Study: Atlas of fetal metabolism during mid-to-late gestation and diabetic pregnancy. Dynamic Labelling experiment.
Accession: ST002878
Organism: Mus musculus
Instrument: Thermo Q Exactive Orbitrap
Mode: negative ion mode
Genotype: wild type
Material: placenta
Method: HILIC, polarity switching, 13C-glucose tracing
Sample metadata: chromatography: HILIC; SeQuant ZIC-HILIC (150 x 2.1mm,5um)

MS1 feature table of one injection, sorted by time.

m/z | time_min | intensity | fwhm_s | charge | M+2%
335.901 | 23.30 | 4.4e4 | 70 | - | -
186.517 | 23.30 | 3.7e4 | 36 | - | -
111.936 | 23.30 | 1.4e4 | 117 | - | -
336.897 | 23.35 | 1.8e5 | 70 | 1 | 14
116.933 | 23.35 | 6.3e4 | 36 | - | -
125.899 | 23.35 | 1.8e4 | 16 | - | -
187.515 | 23.35 | 1.6e4 | 30 | - | -
414.874 | 23.35 | 1.5e4 | 30 | - | -
186.932 | 23.35 | 1.3e4 | 117 | - | -
395.868 | 23.35 | 1.3e4 | 40 | - | -
469.011 | 23.35 | 8.8e3 | 60 | - | -
238.869 | 23.35 | 8.6e3 | 27 | - | -
137.939 | 23.40 | 1.5e5 | 103 | - | -
114.935 | 23.40 | 1.5e5 | 36 | - | -
96.976 | 23.40 | 9.2e4 | 979 | - | -
396.024 | 23.40 | 4.9e4 | 93 | - | -
184.937 | 23.40 | 3.7e4 | 114 | - | -
109.941 | 23.40 | 3.3e4 | 93 | - | -
139.937 | 23.40 | 2.2e4 | 107 | - | -
292.061 | 23.40 | 1.2e4 | 36 | - | -
240.870 | 23.40 | 1.2e4 | 60 | - | -
310.129 | 23.40 | 8.8e3 | 23 | - | -
132.029 | 23.40 | 8.1e3 | 43 | - | -
540.829 | 23.46 | 1.4e4 | 164 | - | -
518.847 | 23.46 | 1.3e4 | 114 | - | -
140.009 | 23.46 | 1.0e4 | 40 | - | -
398.020 | 23.51 | 2.4e4 | 70 | - | -
439.874 | 23.51 | 2.3e4 | 177 | - | -
152.045 | 23.51 | 9.2e3 | 47 | - | -
180.032 | 23.68 | 4.9e4 | 117 | - | -
167.052 | 23.68 | 1.7e4 | 150 | - | -
152.037 | 23.74 | 1.6e4 | 80 | - | -
461.856 | 23.74 | 8.7e3 | 158 | - | -
172.061 | 23.79 | 8.0e3 | 64 | - | -
403.029 | 23.84 | 4.3e4 | 57 | 1 | 77
440.871 | 23.90 | 4.5e4 | 184 | - | -
306.972 | 23.90 | 4.2e4 | 54 | - | -
166.017 | 23.90 | 8.3e3 | 47 | - | -
308.972 | 23.96 | 3.2e4 | 57 | - | -
145.050 | 23.96 | 2.2e4 | 30 | - | -
131.035 | 23.96 | 1.8e4 | 54 | - | -
94.982 | 23.96 | 1.5e4 | 50 | - | -
462.995 | 23.96 | 1.3e4 | 43 | - | -
385.018 | 23.96 | 1.1e4 | 47 | - | -
387.019 | 24.01 | 9.0e3 | 30 | - | -
166.044 | 24.13 | 1.3e4 | 87 | - | -
108.020 | 24.18 | 1.7e4 | 24 | - | -
441.870 | 24.18 | 1.3e4 | 164 | - | -
278.187 | 24.18 | 9.0e3 | 181 | - | -
124.006 | 24.24 | 3.7e4 | 214 | - | -
234.157 | 24.30 | 9.1e3 | 121 | - | -
145.050 | 24.52 | 2.6e4 | 33 | - | -
131.035 | 24.52 | 1.5e4 | 20 | - | -
183.066 | 24.52 | 8.3e3 | 168 | - | -
222.932 | 24.52 | 8.2e3 | 64 | - | -
405.904 | 24.57 | 1.1e4 | 118 | - | -
480.863 | 24.57 | 1.0e4 | 275 | - | -
303.927 | 24.68 | 1.0e4 | 211 | - | -
424.911 | 24.68 | 1.0e4 | 141 | - | -
469.011 | 24.68 | 8.8e3 | 64 | - | -
297.046 | 24.68 | 8.2e3 | 114 | - | -
483.881 | 24.74 | 1.4e4 | 131 | - | -
108.020 | 24.80 | 1.5e4 | 67 | - | -
345.937 | 24.91 | 9.2e3 | 148 | - | -
514.014 | 24.97 | 8.3e3 | 151 | - | -
155.089 | 25.02 | 9.0e3 | 158 | - | -
94.982 | 25.14 | 1.1e4 | 34 | - | -
261.112 | 25.14 | 8.2e3 | 188 | - | -
382.205 | 25.31 | 8.0e3 | 27 | - | -
166.045 | 25.36 | 1.7e4 | 51 | - | -
145.050 | 25.42 | 2.4e4 | 91 | - | -
257.239 | 25.42 | 8.1e3 | 241 | - | -
166.046 | 25.59 | 1.6e4 | 33 | - | -
167.052 | 25.64 | 1.7e4 | 67 | - | -
131.035 | 25.64 | 1.4e4 | 94 | - | -
471.008 | 25.81 | 8.6e3 | 74 | - | -
248.972 | 25.81 | 7.9e3 | 141 | - | -
595.963 | 26.26 | 8.1e3 | 138 | - | -
166.060 | 26.31 | 2.3e4 | 255 | - | -
131.035 | 26.48 | 1.3e4 | 51 | - | -
145.050 | 26.53 | 2.2e4 | 84 | - | -
152.045 | 26.53 | 8.1e3 | 74 | - | -
166.045 | 26.70 | 1.8e4 | 37 | - | -
167.052 | 27.09 | 2.0e4 | 64 | - | -
131.035 | 27.15 | 9.8e3 | 67 | - | -
